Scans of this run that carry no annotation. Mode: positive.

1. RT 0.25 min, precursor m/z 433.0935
104.9939	3
147.0014	6
177.0138	4
185.0421	11
203.0517	16
207.0283	3
267.0450	64
268.0487	5
365.1053	100
366.1092	13

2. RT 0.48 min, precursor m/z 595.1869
127.0389	100
128.0414	6
145.0493	5
165.0547	6
183.0639	5
193.0511	5
225.0759	9
235.0618	9
243.0867	12
253.0700	22
271.0809	44
272.0849	6
289.0922	12
433.1343	3

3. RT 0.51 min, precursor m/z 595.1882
127.0388	100
128.0411	8
165.0526	11
166.0867	10
183.0647	9
193.0514	10
225.0749	13
235.0559	9
243.0849	23
253.0705	40
271.0809	69
272.0819	9
289.0938	10
433.1311	5

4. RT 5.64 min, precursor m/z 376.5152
147.0801	10
175.0768	16
181.0836	4
207.1013	100
208.1059	8

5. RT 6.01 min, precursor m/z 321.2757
127.0722	6
209.1517	100
210.1531	14
321.2785	11

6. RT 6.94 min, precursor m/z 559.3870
160.1094	4
178.1231	8
332.2981	7
416.3527	100
417.3566	29
418.3569	4
434.3613	88
435.3667	25
436.3687	10

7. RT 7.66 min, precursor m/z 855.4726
184.0741	2
229.1430	4
230.1408	1
296.1002	2
337.2743	2
338.2794	2
492.3783	2
575.2411	3
591.5341	2
693.4193	2
855.4711	100

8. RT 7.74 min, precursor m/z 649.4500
133.0862	3
184.0726	25
337.1032	7
346.2703	11
649.4509	100

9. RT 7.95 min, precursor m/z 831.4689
184.0719	5
229.1424	3
230.1469	1
313.2763	3
314.2789	2
469.3806	2
575.2326	5
576.2220	1
659.3644	2
747.4843	1
831.4697	100

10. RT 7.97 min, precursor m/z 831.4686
184.0727	9
229.1450	4
313.2732	3
314.2694	3
468.3719	2
575.2336	7
659.3640	3
669.4235	3
747.4859	3
831.4713	100

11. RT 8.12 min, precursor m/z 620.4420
289.9419	6
331.9526	11
351.9605	6
393.9711	16
413.9752	11
415.9706	16
455.9867	19
475.9936	20
477.9900	41
540.0044	100
541.0107	10
558.0153	39
559.0209	5
620.4412	34

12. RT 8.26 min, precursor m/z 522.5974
270.3169	4
519.2551	3
522.5973	100

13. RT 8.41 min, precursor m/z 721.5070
133.0842	2
184.0730	15
577.5236	2
578.5242	2
579.5319	17
580.5355	8
581.5367	1
719.4344	1
719.4778	2
721.5055	100

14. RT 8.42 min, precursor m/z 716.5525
89.0598	48
121.1006	13
133.0858	100
175.0929	15
177.1147	46
184.0730	64
221.1399	18
327.1990	13
503.3067	54
504.3105	23
577.5160	22
579.5380	61
580.5292	18
716.5560	34

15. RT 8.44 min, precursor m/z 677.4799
125.0003	1
184.0728	18
185.0762	2
353.2641	1
677.4799	100

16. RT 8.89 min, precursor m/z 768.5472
120.9661	8
164.0087	28
184.0732	100
197.0452	5
264.2664	10
274.0914	19
580.5388	7
605.5491	11
606.5545	9
627.5346	15
631.5641	9
708.5172	8
725.5182	15
768.5482	26

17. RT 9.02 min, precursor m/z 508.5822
508.5816	100

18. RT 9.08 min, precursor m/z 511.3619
508.5829	78
509.4741	4
509.5868	35
511.3604	100

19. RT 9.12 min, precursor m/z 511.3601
508.5812	22
509.5835	11
511.3615	100

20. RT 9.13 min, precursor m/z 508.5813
341.2988	8
508.5809	100

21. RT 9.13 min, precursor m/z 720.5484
184.0737	100
185.0749	7
313.2755	4
577.5171	4
579.5319	44
580.5392	19
581.5490	4
718.4965	5
720.5428	4

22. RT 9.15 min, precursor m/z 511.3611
508.5815	47
509.5845	25
511.3607	100

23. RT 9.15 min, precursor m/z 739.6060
184.0731	75
185.0769	18
186.0755	8
381.2982	100
382.3018	22
383.3035	4
603.5337	9
736.5840	7

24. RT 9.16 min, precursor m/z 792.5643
184.0733	14
185.0770	4
186.0776	3
265.2515	5
267.2689	3
339.2888	5
341.3064	5
352.2842	7
605.5508	100
606.5541	47
607.5577	10

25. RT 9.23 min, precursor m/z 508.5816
507.3357	3
508.5824	100

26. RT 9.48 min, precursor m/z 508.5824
254.2850	6
508.5817	100

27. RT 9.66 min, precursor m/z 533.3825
109.1053	2
195.0971	10
251.1199	2
282.2787	2
339.2877	11
340.2961	2
361.2688	2
533.3811	100

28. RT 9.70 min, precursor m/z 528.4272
95.0850	14
109.1031	44
155.1078	25
173.1173	24
229.1435	87
251.1241	18
339.2906	97
340.2877	23
493.3839	80
494.3925	38
524.6082	16
525.6050	100

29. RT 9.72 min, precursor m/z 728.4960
117.0850	4
184.0734	100
186.1221	5
339.2961	3
389.2468	6
447.2943	3
591.5329	5
728.4941	94

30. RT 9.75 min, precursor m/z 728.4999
184.0732	100
186.1252	4
337.1025	11
338.1039	5
603.5317	4
728.4990	76

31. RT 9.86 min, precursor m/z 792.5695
184.0735	13
185.0763	3
265.2538	4
267.2690	4
339.2909	5
341.3047	6
352.2857	6
605.5509	100
606.5541	42
607.5576	8

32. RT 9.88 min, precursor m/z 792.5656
184.0739	14
185.0767	4
265.2529	5
267.2684	4
339.2895	5
341.3055	5
352.2857	6
605.5503	100
606.5541	47
607.5560	9

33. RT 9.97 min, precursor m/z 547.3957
235.1308	7
291.1589	3
313.2724	7
494.0030	4
545.4078	3
547.3964	100

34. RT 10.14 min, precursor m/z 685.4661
155.1080	4
195.1002	6
405.2267	15
406.2198	3
491.3743	3
492.3667	3
493.3781	4
513.3556	20
514.3677	6
683.4638	3
685.4682	100

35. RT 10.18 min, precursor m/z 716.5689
184.0741	56
185.0796	4
264.2688	9
272.2574	11
282.2804	21
283.2846	5
518.4954	5
536.5034	100
537.5062	32
538.5144	6
554.5192	22
555.5222	12
577.5194	4
579.5373	7

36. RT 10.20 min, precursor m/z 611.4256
611.4253	100

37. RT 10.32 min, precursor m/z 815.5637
184.0734	100
185.0752	6
207.9984	34
337.1064	4
605.5474	11
606.5546	4
629.5540	5
631.5670	9
632.5660	4
812.5393	8
812.6249	8
813.5484	4
813.6245	4
815.5615	55

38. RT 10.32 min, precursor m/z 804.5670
117.0919	19
146.9831	27
175.1344	11
184.0736	100
185.0796	9
186.1230	8
389.2509	12
447.2919	16
563.3782	9
603.5351	10
617.5513	10
621.4149	9
625.5128	20
749.5147	25

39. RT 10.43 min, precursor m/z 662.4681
173.1187	9
177.0549	13
195.1019	8
383.2533	6
405.2253	32
406.2253	9
467.3667	7
489.3546	33
490.3648	8
662.4670	100

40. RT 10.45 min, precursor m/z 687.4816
155.1071	2
184.0773	1
195.0982	3
265.2517	1
383.2504	1
405.2275	7
406.2302	3
493.3842	6
494.3942	2
515.3705	13
516.3721	6
547.4742	1
685.4534	2
687.4807	100

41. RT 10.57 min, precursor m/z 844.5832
117.0911	3
184.0731	15
186.1298	5
283.9979	4
389.2451	3
447.2908	3
563.3762	3
565.5165	3
605.5485	8
621.4143	7
679.4511	4
703.5908	3
841.6912	6
844.5797	100

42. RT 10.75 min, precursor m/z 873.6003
184.0742	6
186.1241	4
305.9819	11
389.2554	5
447.2916	3
505.3387	7
563.3783	4
621.4189	3
679.4578	5
703.5881	14
704.5917	6
795.5154	3
870.4993	3
873.5997	100

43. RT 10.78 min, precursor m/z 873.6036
175.1324	2
184.0737	5
215.1475	2
305.9805	7
447.2932	4
505.3297	4
621.4156	3
679.4706	3
703.5851	20
704.5908	9
795.5408	6
870.4943	2
871.4951	4
873.5997	100

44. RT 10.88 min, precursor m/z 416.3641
123.0756	5
150.0661	22
151.0753	100
152.0823	17
191.1053	16
413.4793	5
416.3643	21

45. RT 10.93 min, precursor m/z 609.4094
277.2227	6
280.2626	8
313.2815	5
351.2255	6
447.2934	7
609.4132	100

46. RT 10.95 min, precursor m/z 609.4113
282.2833	4
327.3370	4
389.2509	4
606.5157	5
607.5250	9
609.4109	100

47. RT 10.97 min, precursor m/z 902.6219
157.1044	3
157.1280	2
175.1292	3
186.1229	3
389.2547	4
505.3344	3
563.3704	3
621.4156	2
679.4609	5
680.4640	3
731.6091	2
737.4995	3
795.5516	2
902.6228	100

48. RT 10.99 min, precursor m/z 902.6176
117.0930	3
175.1317	4
305.9866	3
447.2963	5
505.3405	5
563.3742	5
621.4084	3
622.4222	3
679.4633	3
737.5023	4
795.5498	3
796.5435	3
902.6221	100

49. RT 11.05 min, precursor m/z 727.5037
173.1556	4
685.4407	5
727.5057	100

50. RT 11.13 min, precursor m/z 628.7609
447.3018	4
628.7579	100

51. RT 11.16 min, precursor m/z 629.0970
319.2315	5
375.2514	3
389.2555	4
438.2810	7
554.3651	3
563.3774	5
629.0920	100

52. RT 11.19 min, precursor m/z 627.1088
268.2987	43
269.3057	34
270.3040	11
355.3732	12
389.2471	16
438.2797	11
447.2904	18
505.3373	13
525.3572	12
605.6468	23
621.4163	17
624.0322	100
625.0380	18
625.4045	11

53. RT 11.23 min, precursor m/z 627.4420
268.3043	32
269.3034	100
355.3793	30
409.7693	24
438.2824	26
474.3042	30
530.3779	34
586.4351	45
606.6497	33
621.4257	24
624.0388	84
625.0320	25
625.3090	23

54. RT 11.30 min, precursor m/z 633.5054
631.5659	4
633.5059	100

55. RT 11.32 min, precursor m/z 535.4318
270.3141	19
284.3311	16
381.8031	13
533.2659	24
535.4339	100

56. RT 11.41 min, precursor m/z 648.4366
117.0893	3
337.1021	3
371.2495	3
389.2490	3
438.2890	4
447.2923	2
467.3064	3
563.3843	3
632.4056	2
648.4406	100

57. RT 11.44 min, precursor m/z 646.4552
117.0905	86
186.1233	71
313.1960	42
409.2614	64
409.7691	44
438.2882	54
447.2941	79
467.3120	77
496.3366	52
505.3330	81
506.3371	45
563.3804	61
632.1027	54
644.6486	100

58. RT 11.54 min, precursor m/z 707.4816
639.4957	100
640.4949	37
641.5009	11
704.5983	4
705.8050	3

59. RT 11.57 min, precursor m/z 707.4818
639.4955	100
640.4982	51
641.4990	11
704.5874	5
705.4647	4
705.5934	5

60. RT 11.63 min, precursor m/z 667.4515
409.2655	5
481.3169	5
667.4517	100

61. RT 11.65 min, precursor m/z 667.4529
186.1211	3
313.1931	3
394.2369	3
409.2718	7
505.3312	4
651.4346	3
664.4473	4
667.4515	100

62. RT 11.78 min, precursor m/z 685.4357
685.4365	100

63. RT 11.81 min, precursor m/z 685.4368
685.4362	100

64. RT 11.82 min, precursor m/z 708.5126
439.2042	11
495.2664	62
496.2682	20
497.2713	3
551.3290	87
552.3321	39
553.3372	6
607.3912	100
608.3957	43
609.3997	8
663.4548	87
664.4589	44
665.4620	9
708.5064	6

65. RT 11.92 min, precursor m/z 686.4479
394.2388	4
650.6228	5
668.6355	17
669.6417	11
670.7661	4
671.1242	5
671.4489	4
683.4385	6
686.4473	100

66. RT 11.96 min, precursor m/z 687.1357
371.2393	4
409.2598	6
481.3159	4
583.3890	4
615.5012	16
616.5008	23
617.5038	7
650.6218	6
651.6416	5
668.6352	12
669.6340	5
685.4374	88
685.5627	5
687.1337	100

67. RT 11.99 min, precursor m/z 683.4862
615.4962	100
616.5013	42
617.4963	4
650.6341	4
668.6326	3

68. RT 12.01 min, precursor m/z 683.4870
90.9766	4
325.2152	4
467.3112	4
615.4974	100
616.4990	50
617.5036	9

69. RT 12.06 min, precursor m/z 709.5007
90.9772	4
325.2096	4
641.5098	100
642.5165	54
643.5181	13
705.7932	3
706.1320	4

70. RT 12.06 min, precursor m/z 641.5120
639.4124	12
641.5105	100

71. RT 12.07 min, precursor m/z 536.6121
270.3101	2
281.2972	5
282.2790	22
283.2853	4
299.3098	6
536.6137	100

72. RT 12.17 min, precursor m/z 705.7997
394.7469	4
417.2593	4
452.2852	4
551.3329	5
641.5099	100
642.5172	31
643.5320	4
690.1235	5
703.5500	20
705.7997	69

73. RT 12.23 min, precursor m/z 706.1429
356.2086	8
409.2736	8
559.4252	8
607.3879	6
641.5095	14
642.5081	6
690.7987	8
703.5438	30
704.5475	14
706.1426	100

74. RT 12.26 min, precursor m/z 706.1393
438.2934	6
607.4000	7
641.5170	8
703.5480	27
704.5601	15
706.1449	100

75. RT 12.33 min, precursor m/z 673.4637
183.1758	4
383.3174	17
384.3187	4
405.3010	10
439.3832	4
461.3604	4
605.4756	100
606.4783	46
607.4843	11
669.9374	3

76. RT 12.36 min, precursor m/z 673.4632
183.1747	4
383.3148	14
384.3242	5
405.2972	9
439.3844	10
461.3565	6
605.4747	100
606.4779	38
607.4834	10

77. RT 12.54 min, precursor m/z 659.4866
90.9774	5
301.2129	4
591.4961	100
592.5007	66
593.5007	13

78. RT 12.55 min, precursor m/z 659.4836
90.9766	13
591.4956	100
592.5008	47
593.5066	8

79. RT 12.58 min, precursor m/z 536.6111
270.3233	3
282.2797	11
534.5939	4
536.6140	100

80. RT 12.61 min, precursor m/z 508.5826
282.3171	4
508.5824	100

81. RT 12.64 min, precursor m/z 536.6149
282.2785	11
533.2791	3
536.6135	100

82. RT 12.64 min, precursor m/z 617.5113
393.9748	6
475.9936	8
477.9884	13
540.0070	18
617.5118	100

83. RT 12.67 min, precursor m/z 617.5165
415.9744	11
475.9973	13
477.9865	15
540.0023	38
558.0181	21
617.5092	100

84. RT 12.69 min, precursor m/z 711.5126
643.5280	100
644.5303	40
645.5377	13

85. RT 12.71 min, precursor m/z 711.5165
90.9768	4
643.4278	3
643.5292	100
644.5331	46
645.5397	8

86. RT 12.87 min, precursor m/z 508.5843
270.3099	3
282.3197	4
508.5799	100

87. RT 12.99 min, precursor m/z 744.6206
184.0740	42
439.3726	13
461.3591	24
462.3568	11
515.4017	14
744.6163	100

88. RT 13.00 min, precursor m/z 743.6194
109.1018	6
184.0722	9
439.3763	11
461.3606	6
466.4045	6
487.3753	6
493.4257	5
571.4727	5
743.6175	100

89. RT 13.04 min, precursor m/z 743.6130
184.0739	18
265.2594	4
439.3810	10
461.3550	6
465.3935	5
466.4008	4
487.3735	4
549.4903	5
578.5087	4
743.6178	100

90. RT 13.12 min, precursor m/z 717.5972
97.1041	3
184.0759	5
411.3469	7
412.3457	4
433.3242	5
434.3288	3
439.3769	12
461.3605	5
551.5040	4
577.5179	9
578.5213	4
579.5334	7
601.5110	4
717.6009	100

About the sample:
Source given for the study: food metagenome
Acquired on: maXis
This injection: extract: ethanol-water; material: food; method: C18 reverse phase, positive ESI, maXis Impact HD
Study: GFOP - Food - Plate1-26;28
Tags: Food, Global FoodOmics, GFOP, Beverage
